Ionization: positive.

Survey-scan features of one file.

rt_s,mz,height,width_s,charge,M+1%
187,154.992,1.4e1,4,-,-
187,101.047,1.1e1,4,-,-
187,392.138,1.6e1,4,-,-
188,201.012,1.1e1,3,-,-
188,157.076,2.9e1,4,-,-
191,149.955,1.3e1,4,-,-
191,114.967,8.1e0,6,-,-
192,100.509,1.1e1,11,-,-
192,156.962,1.9e1,8,-,-
193,111.026,4.9e1,7,-,-
194,141.961,4.9e1,5,-,-
194,159.996,5.1e0,2,-,-
194,112.017,2.2e1,7,-,-
194,145.923,9.2e0,3,-,-
197,111.533,3.0e0,5,-,-
197,112.973,5.0e0,5,-,-
198,182.977,2.1e1,4,-,-
198,114.974,1.1e1,5,-,-
198,117.935,1.0e1,4,-,-
199,102.026,1.4e1,4,-,-
200,113.972,3.0e1,5,-,-
200,141.966,6.0e1,6,-,-
200,757.196,4.5e1,3,-,-
201,102.009,9.0e0,5,-,-
201,128.945,1.8e1,5,-,-
201,141.003,5.1e0,5,-,-
202,158.000,3.7e1,6,-,-
202,130.012,1.2e1,5,-,-
202,236.934,9.1e0,4,-,-
202,581.134,9.1e0,4,-,-
203,182.970,2.0e1,5,-,-
204,186.961,5.4e1,7,-,-
204,113.968,3.4e1,5,-,-
204,157.030,8.1e0,3,-,-
204,102.093,5.1e0,4,-,-
204,101.048,6.1e0,4,-,-
205,324.621,5.1e0,4,-,-
205,111.983,1.1e1,7,-,-
206,154.971,1.4e1,5,-,-
208,110.024,1.6e1,4,-,-
